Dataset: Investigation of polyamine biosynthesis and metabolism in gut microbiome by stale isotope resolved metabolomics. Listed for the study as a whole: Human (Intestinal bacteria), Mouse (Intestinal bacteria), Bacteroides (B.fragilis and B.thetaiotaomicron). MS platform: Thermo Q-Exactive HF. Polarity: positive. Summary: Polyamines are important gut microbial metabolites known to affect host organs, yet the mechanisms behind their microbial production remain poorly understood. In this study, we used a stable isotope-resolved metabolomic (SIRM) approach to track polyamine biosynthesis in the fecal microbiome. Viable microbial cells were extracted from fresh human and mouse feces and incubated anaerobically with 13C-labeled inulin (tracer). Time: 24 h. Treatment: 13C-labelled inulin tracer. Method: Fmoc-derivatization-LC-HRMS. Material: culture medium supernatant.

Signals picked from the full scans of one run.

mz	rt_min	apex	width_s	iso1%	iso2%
102.128	6.18	1.2e6	4	-	-
115.112	6.18	9.9e5	2	-	-
257.222	6.18	8.5e5	5	18	-
80.050	6.18	1.2e6	5	-	-
149.045	6.19	6.3e5	6	-	-
104.050	6.20	2.6e6	2	-	-
114.092	6.23	2.7e6	3	-	-
116.053	6.23	1.7e6	8	-	-
121.101	6.23	7.7e5	62	-	-
137.060	6.23	6.2e5	29	-	-
262.065	6.24	6.8e5	8	15	-
79.055	6.25	1.8e6	12	-	-
115.112	6.25	1.0e6	8	-	-
105.070	6.26	1.8e6	7	9	-
149.045	6.27	6.0e5	4	-	-
136.021	6.27	2.0e6	3	-	-
246.188	6.28	1.6e6	6	-	-
130.154	6.28	8.7e5	14	-	-
169.141	6.28	8.5e5	6	-	-
355.262	6.28	8.2e5	6	-	-
264.199	6.28	7.3e5	6	-	-
118.086	6.28	6.8e5	210	-	-
280.076	6.28	5.3e5	8	17	-
119.086	6.28	1.2e6	3	-	-
114.092	6.29	2.8e6	4	-	-
81.070	6.29	2.1e6	12	-	-
245.185	6.29	5.0e5	6	-	-
418.120	6.30	2.2e6	5	4	14
192.065	6.30	1.9e6	5	11	-
242.284	6.30	1.0e6	7	20	-
147.080	6.30	6.3e5	7	-	-
417.117	6.30	6.2e5	5	-	-
119.086	6.31	1.2e6	5	-	-
104.050	6.32	2.8e6	2	-	-
151.112	6.32	6.8e5	46	-	-
130.050	6.32	6.3e5	6	-	-
274.093	6.33	1.6e6	7	9	5
80.050	6.33	1.2e6	7	-	-
89.060	6.34	2.2e6	2	-	-
272.086	6.34	1.2e6	7	-	-
460.192	6.34	6.7e5	6	23	-
130.154	6.35	8.8e5	11	-	-
166.123	6.37	5.1e5	7	-	-
80.050	6.38	1.2e6	2	-	-
104.050	6.39	2.7e6	3	-	-
102.128	6.39	1.2e6	3	-	-
114.092	6.39	2.7e6	7	-	-
116.053	6.41	1.8e6	12	-	-
80.050	6.41	1.2e6	2	-	-
130.154	6.41	9.3e5	9	-	-
88.113	6.42	9.0e5	5	8	-
81.070	6.43	2.2e6	6	-	-
212.023	6.44	8.5e5	6	-	-
404.104	6.44	6.9e5	5	7	15
214.030	6.45	2.0e6	6	-	-
166.026	6.46	1.1e6	6	19	-
108.053	6.46	9.7e5	12	-	-
215.033	6.46	6.4e5	6	11	-
79.055	6.46	1.9e6	21	-	-
104.050	6.47	2.4e6	5	-	-
95.086	6.47	6.6e5	9	13	15
298.060	6.47	2.9e6	6	-	-
114.092	6.47	2.7e6	4	-	-
102.128	6.47	1.2e6	4	-	-
80.050	6.48	1.2e6	5	-	-
115.112	6.48	1.0e6	13	-	-
136.021	6.49	1.7e6	2	-	-
149.045	6.50	5.5e5	3	-	-
88.113	6.50	8.8e5	3	-	-
102.092	6.50	7.1e5	27	-	-
114.092	6.52	2.8e6	3	-	-
183.080	6.53	5.6e5	123	15	-
166.123	6.54	1.2e6	6	14	-
130.154	6.54	1.0e6	12	-	-
148.112	6.54	6.8e5	5	-	-
81.070	6.55	2.2e6	4	-	-
108.053	6.55	8.9e5	2	-	-
137.132	6.55	8.0e5	5	-	-
149.045	6.55	5.9e5	3	-	-
102.128	6.56	1.3e6	7	-	-
104.050	6.58	2.6e6	5	-	-
114.092	6.60	2.7e6	3	-	-
136.021	6.60	1.7e6	6	-	-
102.092	6.60	6.8e5	7	-	-
81.070	6.60	2.2e6	5	-	-
85.065	6.60	9.4e5	30	-	-
144.138	6.60	4.9e5	7	-	-
116.053	6.61	1.9e6	26	-	-
88.113	6.61	9.2e5	4	-	-
262.183	6.61	8.5e5	6	-	-
428.104	6.61	5.2e5	5	-	-
80.050	6.62	1.2e6	6	-	-
289.248	6.62	5.7e5	6	18	-
446.115	6.62	1.1e6	5	-	-
198.185	6.62	7.2e5	5	14	-
180.174	6.62	7.1e5	6	20	-
266.172	6.62	7.1e5	5	16	-
104.050	6.63	3.0e6	1	-	-
108.053	6.63	9.2e5	1	-	-
83.086	6.63	5.9e5	4	-	-
81.070	6.63	2.0e6	1	-	-
137.132	6.64	7.8e5	5	-	-
208.097	6.64	6.0e5	6	-	-
80.050	6.65	1.1e6	2	12	-
542.279	6.65	5.3e5	8	-	-
130.154	6.66	1.0e6	6	-	-
129.127	6.66	7.8e5	47	-	-
270.011	6.66	7.2e5	5	-	-
190.126	6.67	5.8e5	6	7	-
88.076	6.67	5.3e5	321	-	-
104.050	6.67	2.4e6	2	-	-
85.065	6.67	9.0e5	1	-	-
195.080	6.67	7.9e5	9	-	-
231.986	6.68	1.0e6	6	10	16
229.979	6.68	6.8e5	6	26	-
216.159	6.69	2.0e6	6	12	-
130.154	6.69	9.9e5	8	-	-
153.019	6.69	8.6e5	6	-	-
195.138	6.69	6.0e5	9	16	-
151.012	6.69	5.8e5	6	-	-
104.050	6.70	3.0e6	3	-	-
89.060	6.70	2.8e6	45	-	-
81.070	6.70	2.1e6	2	-	-
170.117	6.70	7.6e5	5	-	-
85.065	6.70	7.9e5	2	-	-
102.128	6.71	1.3e6	4	-	-
324.122	6.71	1.4e6	5	-	-
136.021	6.73	1.7e6	2	-	-
101.096	6.74	1.5e6	2	-	-
295.093	6.74	9.1e5	8	15	-
149.045	6.74	5.8e5	5	-	-
234.022	6.74	5.7e5	7	-	-
88.113	6.74	9.5e5	5	-	-
118.086	6.74	6.9e5	66	-	-
211.075	6.75	4.9e5	8	-	-
135.117	6.75	1.1e6	46	-	-
137.132	6.75	8.2e5	8	-	-
299.127	6.75	5.9e5	5	23	-
114.091	6.77	2.8e6	3	-	-
166.159	6.77	1.3e6	5	12	-
104.050	6.78	2.6e6	3	-	-
81.070	6.78	2.3e6	7	-	-
280.162	6.78	7.6e5	406	-	-
329.246	6.79	2.1e6	5	-	-
79.055	6.79	1.9e6	14	-	-
139.112	6.79	1.8e6	165	-	-
193.065	6.79	1.2e6	11	-	-
328.243	6.79	6.1e5	6	-	-
95.086	6.80	6.2e5	23	-	-
357.277	6.80	6.0e5	5	-	-
89.060	6.80	2.6e6	2	-	-
102.128	6.80	1.3e6	5	-	-
165.070	6.82	2.9e6	11	-	-
104.050	6.82	2.4e6	3	-	-
265.211	6.82	7.9e5	7	-	-
304.157	6.82	6.2e5	6	-	-
173.165	6.82	5.5e5	5	-	-
171.157	6.82	2.5e6	6	-	-
247.200	6.82	2.2e6	6	-	-
201.195	6.82	1.5e6	6	-	-
169.141	6.82	1.4e6	5	-	-
292.096	6.82	8.8e5	6	-	-
170.154	6.82	6.8e5	6	-	-
311.272	6.82	5.1e5	7	-	-
218.202	6.83	1.1e6	6	-	-
230.193	6.83	1.0e6	6	-	-
234.091	6.83	1.0e6	5	-	-
266.214	6.83	2.6e6	6	-	-
114.092	6.84	2.6e6	2	-	-
136.021	6.84	1.9e6	6	-	-
80.050	6.84	1.3e6	11	-	-
355.165	6.84	7.2e5	6	20	-
190.207	6.84	6.8e5	5	-	-
130.154	6.84	1.2e6	8	-	-
118.065	6.85	1.1e6	20	11	-
102.128	6.86	1.4e6	2	-	-
80.050	6.86	1.3e6	3	-	-
114.091	6.86	3.0e6	4	-	-
334.295	6.86	5.5e5	5	18	-
160.079	6.87	8.2e5	6	13	-
89.060	6.87	2.7e6	4	-	-
139.112	6.87	1.8e6	10	-	-
362.326	6.88	2.0e6	6	23	2
137.132	6.88	7.8e5	8	-	-
260.167	6.88	5.3e5	5	-	-
323.199	6.88	5.1e5	6	-	-
136.021	6.88	1.7e6	4	-	-
290.269	6.88	1.5e6	5	18	-
102.128	6.88	1.4e6	3	-	-
149.045	6.88	6.5e5	17	-	-
306.173	6.89	2.4e6	6	-	-
130.154	6.89	1.1e6	7	-	-
305.169	6.89	8.0e5	5	-	-
130.155	6.89	6.8e5	2	-	-
104.050	6.90	2.8e6	4	-	-
114.092	6.90	2.8e6	4	-	-
81.070	6.90	2.2e6	3	-	-
516.207	6.90	6.5e5	6	27	-
444.186	6.91	8.2e5	6	24	-
399.128	6.91	5.8e5	6	-	-
265.070	6.92	7.1e5	6	-	-
421.110	6.92	6.4e5	5	-	-
98.512	6.92	6.2e5	26	-	-
104.050	6.93	2.8e6	1	-	-
101.096	6.93	1.5e6	11	-	-
417.158	6.93	7.5e5	6	19	-
115.112	6.94	1.2e6	24	-	-
262.183	6.94	8.4e5	6	-	-
325.215	6.94	2.7e6	6	-	-
270.151	6.94	8.7e5	5	-	-
353.195	6.94	8.4e5	13	26	-
324.211	6.94	8.2e5	6	-	-
353.246	6.94	6.1e5	5	-	-
271.154	6.95	1.5e6	6	-	-
308.188	6.95	9.0e5	6	-	-
130.154	6.95	9.9e5	4	-	-
114.092	6.96	2.7e6	5	-	-
102.128	6.96	1.4e6	2	-	-
80.050	6.96	1.3e6	5	-	-
272.157	6.96	4.9e5	6	-	-
115.112	6.98	1.1e6	2	-	-
116.053	6.99	1.7e6	4	-	-
327.191	7.00	1.4e6	7	-	-
102.128	7.00	1.3e6	5	-	-
127.075	7.00	1.1e6	2	-	-
401.272	7.00	9.1e5	8	17	-
139.112	7.02	1.7e6	17	-	-
130.154	7.02	1.1e6	10	-	-
238.086	7.02	7.1e5	7	20	-
114.092	7.02	2.7e6	2	-	-
79.055	7.02	1.7e6	4	-	-
101.096	7.02	1.7e6	7	-	-
130.163	7.02	1.1e6	42	-	-
81.070	7.03	2.4e6	11	-	-
91.039	7.03	1.8e6	16	3	-
229.133	7.03	1.7e6	6	17	-
195.080	7.03	1.2e6	7	-	-
83.086	7.03	7.0e5	58	-	-
111.081	7.04	1.6e6	7	9	-
208.126	7.04	1.3e6	6	10	-
284.164	7.04	4.9e5	7	-	-
731.397	7.04	1.8e6	6	45	12
127.075	7.04	1.6e6	5	9	-
372.238	7.04	1.5e6	6	23	-
80.050	7.04	1.3e6	2	-	-
85.065	7.04	9.8e5	24	-	-
125.096	7.04	8.2e5	10	-	-
378.196	7.04	7.6e5	8	-	-
393.167	7.04	7.5e5	7	20	-
133.101	7.05	2.0e6	7	13	-
129.091	7.05	6.9e5	8	-	-
106.087	7.05	4.9e5	6	-	-
337.200	7.06	7.1e5	12	-	-
135.080	7.06	5.6e5	8	-	-
179.085	7.06	2.6e6	14	19	-
149.096	7.06	2.1e6	7	-	-
329.246	7.06	1.6e6	7	-	-
383.196	7.06	1.1e6	6	29	-
87.081	7.06	8.8e5	18	-	-
95.086	7.06	7.1e5	12	-	-
109.065	7.06	6.1e5	7	-	-
80.050	7.07	1.2e6	1	-	-
123.081	7.07	5.9e5	22	-	-
149.045	7.07	5.5e5	1	-	-
87.045	7.08	2.6e6	7	-	-
102.128	7.08	1.4e6	3	-	-
371.206	7.08	1.1e6	6	-	-
437.134	7.08	5.9e5	5	34	-
147.080	7.08	7.6e5	7	-	-
79.055	7.09	1.8e6	1	-	-
97.065	7.09	5.4e5	146	-	-
236.141	7.10	6.7e5	6	16	29
104.050	7.11	2.1e6	1	-	-
79.055	7.11	1.8e6	21	-	-
102.128	7.11	1.4e6	3	-	-
148.042	7.12	2.3e6	6	-	-
122.063	7.12	1.5e6	5	5	-
130.154	7.12	1.2e6	4	-	-
390.192	7.12	8.1e5	5	-	-
149.045	7.12	5.8e5	3	-	-
105.037	7.12	5.1e5	5	-	-
389.189	7.14	3.1e6	6	-	-
366.113	7.14	1.0e6	6	-	-
118.065	7.14	1.0e6	4	-	-
137.060	7.14	6.4e5	67	-	-
81.070	7.14	2.2e6	7	-	-
377.110	7.14	8.9e5	7	-	-
87.045	7.15	2.9e6	2	-	-
104.050	7.15	2.5e6	5	-	-
355.128	7.15	1.7e6	5	14	-
100.040	7.15	1.4e6	6	6	-
149.045	7.15	6.2e5	9	-	-
304.284	7.16	6.5e5	6	23	-
191.164	7.16	5.1e5	9	-	-
136.021	7.17	1.6e6	3	-	-
80.050	7.17	1.3e6	7	-	-
316.284	7.18	1.0e6	8	20	-
89.060	7.18	2.9e6	14	-	-
400.186	7.18	7.5e5	7	24	-
114.092	7.19	2.7e6	3	-	-
101.096	7.19	1.6e6	45	-	-
149.060	7.19	9.6e5	16	-	-
102.128	7.20	1.4e6	5	-	-
238.118	7.20	8.6e5	5	-	-
456.189	7.20	1.5e6	6	-	-
356.138	7.20	1.2e6	5	9	-
281.041	7.20	9.1e5	7	-	-
287.216	7.20	5.6e5	5	-	-
87.045	7.21	3.1e6	2	-	-
286.274	7.21	8.8e5	6	-	-
241.133	7.22	1.3e6	6	17	-
479.265	7.22	8.4e5	5	-	-
116.053	7.22	1.7e6	9	-	-
266.117	7.22	1.0e6	6	20	-
136.021	7.23	1.8e6	3	-	-
285.210	7.23	7.4e5	5	-	-
283.203	7.23	5.5e5	5	-	-
226.038	7.24	5.8e5	6	-	-
114.092	7.24	2.8e6	4	-	-
102.128	7.25	1.4e6	5	-	-
80.050	7.25	1.2e6	3	-	-
115.112	7.25	1.1e6	21	-	-
214.253	7.25	5.4e5	9	-	-
195.080	7.26	1.7e6	6	17	-
416.155	7.26	1.5e6	6	21	-
136.021	7.27	1.6e6	4	-	-
444.186	7.27	5.1e5	5	22	-
116.053	7.27	1.8e6	2	-	-
189.981	7.27	5.1e5	7	-	-
104.050	7.28	2.6e6	6	-	-
81.070	7.28	2.2e6	8	-	-
102.092	7.28	7.2e5	53	-	-
457.186	7.28	1.3e6	6	-	-
130.154	7.28	1.2e6	12	-	-
205.143	7.29	3.1e6	22	12	-
88.113	7.29	1.1e6	33	-	-
247.172	7.29	1.0e6	6	17	8
136.021	7.30	1.7e6	2	-	-
282.160	7.30	6.6e5	6	27	28
89.060	7.30	2.7e6	5	-	-
130.154	7.32	1.1e6	5	-	-
290.186	7.32	7.5e5	6	-	-
149.045	7.32	6.1e5	5	-	-
114.092	7.32	2.8e6	6	-	-
316.284	7.32	1.4e6	5	-	-
247.088	7.32	5.4e5	6	-	-
104.050	7.34	2.9e6	4	-	-
81.070	7.34	2.1e6	2	-	-
80.050	7.34	1.2e6	1	-	-
88.113	7.34	1.1e6	2	-	-
136.021	7.35	1.7e6	4	-	-
87.081	7.35	7.2e5	9	9	-
193.065	7.35	6.5e5	7	-	-
81.070	7.36	2.1e6	3	-	-
80.050	7.36	1.2e6	2	12	-
130.154	7.36	1.2e6	8	-	-
88.113	7.37	1.1e6	2	-	-
163.075	7.38	7.8e5	7	10	-
522.187	7.38	9.8e5	8	27	-
270.254	7.39	8.4e5	6	-	-
181.178	7.39	5.4e5	6	-	-
226.180	7.40	1.9e6	6	16	-
247.178	7.40	9.3e5	6	15	-
208.169	7.40	1.6e6	6	-	-
80.050	7.40	1.3e6	3	-	-
114.092	7.41	2.8e6	7	-	-
89.060	7.41	2.8e6	4	-	-
81.070	7.41	2.1e6	4	-	-
116.053	7.42	1.8e6	13	-	-
246.002	7.42	5.8e5	7	-	-
167.034	7.42	5.5e5	8	-	-
448.223	7.42	2.2e6	5	25	4
102.128	7.42	1.5e6	2	-	-
88.113	7.42	1.2e6	3	-	-
144.081	7.42	6.1e5	5	12	-
136.021	7.44	1.8e6	5	-	-
266.117	7.44	1.1e6	6	21	-
397.212	7.45	8.0e5	6	30	-
225.054	7.45	5.0e5	6	-	-
89.060	7.46	2.7e6	5	-	-
104.050	7.46	2.5e6	1	-	-
91.039	7.46	1.8e6	31	-	-
130.155	7.48	1.2e6	14	-	-
132.166	7.48	6.3e5	84	-	-
95.086	7.49	7.4e5	4	-	-
114.091	7.50	3.0e6	8	-	-
104.050	7.50	2.0e6	3	9	5
121.101	7.50	7.9e5	43	-	-
130.165	7.50	9.3e5	4	-	-
87.045	7.50	8.5e5	10	-	-
250.177	7.50	6.5e5	9	-	-
130.119	7.50	4.9e5	5	-	-
130.154	7.51	1.3e6	18	-	-
88.113	7.51	1.3e6	6	8	-
272.222	7.51	9.2e5	5	18	-
80.050	7.52	1.4e6	5	-	-
193.158	7.52	1.3e6	11	-	-
175.148	7.52	9.7e5	10	16	-
211.169	7.52	9.2e5	10	15	-
130.198	7.52	5.0e5	2	-	-
